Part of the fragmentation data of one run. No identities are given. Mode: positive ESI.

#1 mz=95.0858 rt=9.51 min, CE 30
strong (>30%): 67.0552 95.0864
medium (5-30%): 55.0552

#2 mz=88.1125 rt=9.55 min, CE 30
strong (>30%): 70.0662
medium (5-30%): 72.9987
weak (<5%): 56.0502 60.0818 68.0504 69.0707 72.0452

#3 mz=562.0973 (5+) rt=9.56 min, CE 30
strong (>30%): 230.1744 236.2849 256.4117 264.5812 277.4975 283.3585 430.9794 662.8397 1104.6368 1494.3536 2015.9407 2072.4749 2695.0554

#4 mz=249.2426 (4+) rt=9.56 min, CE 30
strong (>30%): 140.1441
medium (5-30%): 71.8611 120.0813 141.1471 161.0967 163.9758 204.1366 217.9522 220.9055 302.2848 302.7839 350.0053 358.3431 358.8454 464.4175 465.4254 576.5449 843.7300

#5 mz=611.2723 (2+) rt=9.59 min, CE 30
strong (>30%): 86.0971 228.1346
medium (5-30%): 110.0719 143.1174 171.1132 241.0766 253.0919 299.1738 313.2253 356.1028 427.1372 505.2055 608.2161 629.2187 679.2481 810.2979 881.3284 1108.4618

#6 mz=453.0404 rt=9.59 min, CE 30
strong (>30%): 289.0292 307.0356
medium (5-30%): 159.1691 185.8113 192.0112 218.0285 247.9805 256.0656 260.0245 264.9572 271.0149 285.0673 290.0293 317.0403 363.0468 434.2910

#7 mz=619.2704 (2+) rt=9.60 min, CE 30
strong (>30%): 86.0971 228.1345
medium (5-30%): 110.0720 120.0812 143.1173 171.1135 253.0953 274.0875 299.1687 313.2253 505.2042 608.2146 679.2427 826.2927 833.3207 897.3152 898.3359 1060.4291

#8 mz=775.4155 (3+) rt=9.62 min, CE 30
strong (>30%): 225.1225 243.1339 859.4235 860.4246 864.4391 864.9235 920.9699 921.4743 985.0162 985.5155 986.0104 1041.5638 1042.0634
medium (5-30%): 242.1884 247.1298 356.2153 921.9780 1042.5704

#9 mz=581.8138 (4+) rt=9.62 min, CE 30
strong (>30%): 225.1213 243.1340 247.1307 612.3469 618.0197 627.3446 627.6736 628.0192 684.7154 698.8655 762.9003 783.9096 852.9631
medium (5-30%): 356.2165 415.2092 798.4301 847.9528 905.0123

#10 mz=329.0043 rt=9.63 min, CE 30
strong (>30%): 98.9845
medium (5-30%): 61.0112 75.0271 91.0577 93.0375 174.9928
weak (<5%): 57.0709 59.0322 71.0863 73.0473 83.0862 85.1018 97.1017 103.0580 117.0738 169.0850 176.9882 283.1822

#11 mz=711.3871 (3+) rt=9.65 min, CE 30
strong (>30%): 183.0745 186.1239 200.1041 242.1517 243.1341 341.1470 455.2158 472.2417 731.8827 769.4374 1005.5370 1104.6022 1326.7085
medium (5-30%): 166.0506 197.1280 213.0851 287.1741 1325.7008

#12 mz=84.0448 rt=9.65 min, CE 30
strong (>30%): 55.0552 84.0447
medium (5-30%): 56.0503
weak (<5%): 53.0032 71.9525

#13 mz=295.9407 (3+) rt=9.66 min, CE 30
strong (>30%): 140.1440
medium (5-30%): 195.8766 201.8654 213.8869 219.8751 225.8865 236.8782 248.9015 250.8943 251.8667 254.8879 268.9035 269.8760 281.9125 364.8381 477.4034 575.5090 589.5211

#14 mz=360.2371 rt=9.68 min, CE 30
strong (>30%): 58.0660 71.0863 72.0464 88.0763 95.0854 97.0654 99.0453 101.0603 113.0603 115.0765 123.0817 140.1441 167.0721 176.9167 182.7953 188.9396 360.2421

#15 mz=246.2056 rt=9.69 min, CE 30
strong (>30%): 57.0705 58.0660 93.0708 99.0818 100.0760 109.1014 111.0799 113.1230 121.1011 123.1180 133.1012 158.0966 165.1271 169.0871 183.9114 193.1214 202.1192

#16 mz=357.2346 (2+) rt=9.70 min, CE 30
strong (>30%): 89.0606 133.0866
medium (5-30%): 57.0709 71.0864 73.0290 75.0266 80.0551 85.1019 87.0443 91.0577 93.0376 102.0679 117.0737 124.0813 135.0833 146.0942 177.1111 263.0147

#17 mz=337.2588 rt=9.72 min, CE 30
strong (>30%): 292.2010
medium (5-30%): 293.2035
weak (<5%): 58.0660 209.1289 308.9014

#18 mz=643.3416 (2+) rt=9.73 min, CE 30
strong (>30%): 169.1330 312.1557
medium (5-30%): 129.1025 130.0650 155.0822 159.0910 170.1388 197.1281 211.1455 216.1356 316.1853 646.3223 774.4006 956.5090 1089.5420
weak (<5%): 183.1497 240.1698 717.3427

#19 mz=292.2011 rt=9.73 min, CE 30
strong (>30%): 292.2010
medium (5-30%): 209.1288 218.1293
weak (<5%): 57.0705 58.0660 125.0713 126.0549 140.1442 208.1459 210.1335 274.1904

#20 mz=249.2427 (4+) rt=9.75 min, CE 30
strong (>30%): 140.1440 204.1396
medium (5-30%): 109.1014 136.4804 141.1471 145.9670 150.0692 161.0964 203.1066 235.9615 302.2848 358.3430 358.8454 464.4175 490.4366 539.4178 576.5449
weak (<5%): 492.1718

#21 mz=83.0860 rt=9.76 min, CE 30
strong (>30%): 55.0552
medium (5-30%): 56.0503 69.9313
weak (<5%): 53.0394

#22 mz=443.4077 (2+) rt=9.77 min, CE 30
strong (>30%): 140.1440
medium (5-30%): 69.8387 141.1471 575.5090 584.5177 602.5216 696.6282 697.6407 714.6392 715.6511 746.6760
weak (<5%): 152.0572 357.3543 371.3347 443.4109 463.3844 557.5056 747.6639

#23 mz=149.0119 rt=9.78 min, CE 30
strong (>30%): 84.9605 105.0338 111.0233

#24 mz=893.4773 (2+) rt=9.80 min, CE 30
strong (>30%): 185.1644 270.1071 389.1841 417.1800 1123.6469 1124.6461 1145.6112 1146.6055 1151.6707 1152.6733 1420.7544
medium (5-30%): 213.1590 216.0993 219.1356 502.2661 635.3026 1539.8582 1540.8239

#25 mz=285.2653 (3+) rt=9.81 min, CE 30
strong (>30%): 140.1440
medium (5-30%): 95.0863 123.1167 141.1471 153.0904 267.2711 357.8289 445.3745 463.3844 464.4175 557.4931 575.5090 603.5610
weak (<5%): 73.0402 83.0862 84.0813 109.1014 358.3366

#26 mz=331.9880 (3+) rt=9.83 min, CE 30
strong (>30%): 140.1439
medium (5-30%): 98.9846 117.0736 141.1471 299.2761 371.8509 372.3479 427.9152 428.4117 603.5488 604.5627 715.6739 716.6934 742.6871
weak (<5%): 131.0896 171.1027 464.4175 576.5448

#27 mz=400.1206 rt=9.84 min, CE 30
strong (>30%): 261.0211 355.0649
medium (5-30%): 117.0738 356.0704
weak (<5%): 57.0709 71.0863 75.0271 85.1018 88.0763 93.0376 97.0654 111.0444 135.0833 169.0850 262.0244 376.3391

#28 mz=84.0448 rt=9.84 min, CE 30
strong (>30%): 55.0552 84.0447
medium (5-30%): 56.0503
weak (<5%): 51.0071 53.0394 56.9656 70.9229 71.9531

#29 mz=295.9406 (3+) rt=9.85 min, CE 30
strong (>30%): 140.1439 278.0725
medium (5-30%): 141.1474 201.8652 219.8750 225.8865 236.8779 248.9015 250.8932 254.8874 264.8713 268.9024 269.8760 281.9138 364.8373 477.4065 557.5056 589.5255

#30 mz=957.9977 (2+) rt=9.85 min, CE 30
strong (>30%): 185.1644 213.1589 235.0941 270.1074 389.1850 764.3414 1123.6449 1124.6411 1151.6799 1152.6698 1274.6267 1275.6603 1420.7579
medium (5-30%): 417.1741 530.2560 1052.5796 1539.8561 1540.8308

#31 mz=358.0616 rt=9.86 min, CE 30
strong (>30%): 263.0167
medium (5-30%): 71.0846 85.1003 117.0714 154.9962 261.0229 262.0256 264.0194 274.0980 358.0663
weak (<5%): 57.0693 75.0252 86.0955 93.0359 199.1798 273.0902 275.0984 276.1042

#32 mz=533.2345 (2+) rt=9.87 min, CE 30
strong (>30%): 86.0970 114.0553 133.0601 136.0760 159.0909 216.1145 231.0613 244.1079 358.1501 542.2330
medium (5-30%): 87.0559 88.0394 185.0569 248.0879 301.1317 349.1499 462.2701 582.3657

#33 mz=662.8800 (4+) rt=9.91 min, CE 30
strong (>30%): 215.0007 303.5799 366.2100 386.7208 559.2950 602.7319 609.8110 646.3533 731.4134 759.4149 805.7120 1448.1696 1823.7261

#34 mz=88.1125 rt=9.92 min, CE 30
strong (>30%): 70.0657
medium (5-30%): 56.0503 72.9988
weak (<5%): 60.0818 69.0707 72.0452

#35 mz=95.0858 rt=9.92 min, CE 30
strong (>30%): 55.0552 67.0551 95.0862

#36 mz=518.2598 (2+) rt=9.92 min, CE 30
strong (>30%): 129.1023 136.0759 159.0909 170.0608 226.1537 357.2516
medium (5-30%): 84.0813 86.0970 130.0649 132.0803 227.1573 260.1969 285.0854 358.2530 382.1032 394.1252 400.1145 535.1890

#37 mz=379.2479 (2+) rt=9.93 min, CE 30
strong (>30%): 89.0605 133.0865
medium (5-30%): 58.0660 80.0550 87.0451 102.0678 117.0738 124.0809 155.0985 177.1131
weak (<5%): 57.0709 71.0863 73.0296 90.0637 131.0711 140.1441 146.0942 221.1392

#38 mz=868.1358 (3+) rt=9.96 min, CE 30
strong (>30%): 195.0762 230.1150 242.1481 341.1464 358.1693 472.2410 769.4155 906.4816 1005.5649 1104.6378 1105.6049 1575.8416
medium (5-30%): 200.1022 213.0886 260.1609 670.3602 1006.5641 1576.8351

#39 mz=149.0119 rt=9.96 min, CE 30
strong (>30%): 84.9605 111.0233
medium (5-30%): 65.9433 93.0708 105.9350 125.0025

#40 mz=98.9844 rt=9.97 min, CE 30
strong (>30%): 98.9845
weak (<5%): 55.0552 58.0660 70.0657 71.0499 80.9746 83.0862

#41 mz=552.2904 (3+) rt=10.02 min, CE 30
strong (>30%): 120.0805 233.1642 269.1620
medium (5-30%): 121.0834 129.1028 156.0761 209.1404 223.1552 237.1345 251.1513 270.1621 365.2283 570.7849 625.3854 899.3837 931.4249 1030.4880 1126.5826

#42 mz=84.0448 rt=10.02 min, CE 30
strong (>30%): 55.0552 84.0447
medium (5-30%): 56.0503
weak (<5%): 56.9656 71.0852

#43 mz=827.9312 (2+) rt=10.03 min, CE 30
strong (>30%): 129.1030 233.1645 237.1344 269.1620
medium (5-30%): 120.0813 251.1515 470.3108 488.3194 800.3165 871.4024 899.3826 931.4225 1030.4880 1140.5913 1167.5477 1168.5699 1386.6934 1387.7224

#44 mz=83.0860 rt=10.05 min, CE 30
strong (>30%): 55.0552
medium (5-30%): 56.0504
weak (<5%): 53.0394

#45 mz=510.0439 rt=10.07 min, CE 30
strong (>30%): 222.9811 240.9908 289.0291 307.0362
medium (5-30%): 192.0117 208.0062 217.0425 218.0254 243.0227 254.9705 260.0245 271.0149 284.0611 285.0672 290.0293 300.9586 317.0402 363.0468

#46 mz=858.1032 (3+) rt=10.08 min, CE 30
strong (>30%): 233.1641 261.1614 276.1339 518.8285
medium (5-30%): 212.1031 216.0963 234.1669 269.1248 277.1208 484.2227 532.8246 533.3149 589.3591 621.3849 804.4770 1064.6006 1065.6227 1708.9646

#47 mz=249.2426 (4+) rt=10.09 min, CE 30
strong (>30%): 140.1441 203.1063 204.1375
medium (5-30%): 71.6749 141.1471 145.9670 161.0975 235.9615 302.2798 302.7839 358.3445 358.8454 464.4197 465.4158 490.4366 576.5449 577.5440 603.5610

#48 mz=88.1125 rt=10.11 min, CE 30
strong (>30%): 70.0662
medium (5-30%): 72.9988
weak (<5%): 56.0502 60.0814 68.0504 72.0452

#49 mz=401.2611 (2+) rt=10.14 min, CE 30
strong (>30%): 89.0605 133.0864
medium (5-30%): 73.0290 80.0550 87.0451 102.0680 124.0811 146.0942 155.0987 177.1131 299.2767
weak (<5%): 71.1301 88.0763 113.0603 131.0711 134.0897 199.1276 331.3072

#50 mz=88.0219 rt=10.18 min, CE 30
strong (>30%): 70.0657
medium (5-30%): 72.9988
weak (<5%): 56.0502 60.0818 68.0504 69.0706

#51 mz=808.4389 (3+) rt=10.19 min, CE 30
strong (>30%): 183.1120 225.1226 229.1182 243.1340 914.4591 958.5040 970.5212 971.0089 971.5256 1034.5472 1035.0524 1075.0883 1075.5898 1091.1125 1091.5913
medium (5-30%): 847.4612 913.9610 1018.5450

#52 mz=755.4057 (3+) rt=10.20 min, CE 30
strong (>30%): 235.1454
medium (5-30%): 172.0705 236.1472 263.1381 285.1539 368.1921 386.2020 844.4973 1002.0381 1002.5497 1030.5822 1133.6074 1134.5867 1135.6023 1261.6886 1262.7092 1503.7744 1504.8182

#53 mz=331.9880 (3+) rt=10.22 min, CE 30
strong (>30%): 140.1440
medium (5-30%): 69.7558 98.9846 141.1470 371.8507 372.3485 427.9160 428.4112 464.4165 603.5499 604.5621 715.6738 716.6717 741.6954
weak (<5%): 117.0739 131.0892 299.2768 742.6938

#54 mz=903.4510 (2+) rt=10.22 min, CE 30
strong (>30%): 129.1017 1277.6050 1451.6777 1452.6760
medium (5-30%): 130.1058 171.1133 197.1647 242.1488 311.1692 337.2241 355.2354 1278.6056 1279.5992 1364.6261 1365.6226 1453.6759 1564.7401 1565.7592

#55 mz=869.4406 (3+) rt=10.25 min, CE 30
strong (>30%): 518.2686 519.2771 554.2734 562.7852 563.2805 568.2711 619.3186 761.4036 1183.6417 1341.6891 1342.7090
medium (5-30%): 486.7388 563.7753 567.7703 826.4052 983.5552 1212.5885 1454.7778

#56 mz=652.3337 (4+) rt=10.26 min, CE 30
strong (>30%): 216.0994 229.1182 403.2449 518.2685 519.2771 554.2611 554.7689 562.7736 563.2805 567.7703 568.2711 631.9935 668.0168 677.3493 677.6838 761.4036 933.4772 1211.5879

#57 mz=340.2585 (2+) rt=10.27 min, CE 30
strong (>30%): 114.0922
medium (5-30%): 57.0709 58.0660 59.0502 70.7465 71.0863 96.0816 113.1082 140.1425 209.1662 228.1608 322.2488 331.2557 435.3316 436.3239 452.3646 453.3426 566.4256

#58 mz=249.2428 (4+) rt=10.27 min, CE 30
strong (>30%): 140.1438 204.1371 464.4196
medium (5-30%): 95.0863 141.1471 161.0964 220.9055 231.1013 235.9615 302.2798 324.3882 358.3420 358.8454 465.4158 490.4366 513.0599 576.5449 934.3437

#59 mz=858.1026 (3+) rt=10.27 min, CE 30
strong (>30%): 212.1032 216.0964 313.1516 314.1526 669.6903 691.3912 837.5576 1248.7400 1471.9266 1504.8182 1552.3680 2318.4463

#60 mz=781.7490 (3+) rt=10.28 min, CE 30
strong (>30%): 203.1396 265.1208 293.1125 313.1516 710.3961 710.8992 745.9227 859.4501 859.9521 868.4577 868.9647 1150.6680 1178.6754 1179.6724
medium (5-30%): 285.1585 364.1515 590.3374 860.4546

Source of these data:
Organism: Homo sapiens
Acquired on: Agilent 6545 QTOF
This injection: genotype: control (empty vector); strain: MDA-MB-231; extract: 80% methanol; material: breast cancer cells; chromatography: Reversed phase; Agilent InfityLab Poroshell 120 SB-C18 (100 x 2.1mm, 2.7um)
Title: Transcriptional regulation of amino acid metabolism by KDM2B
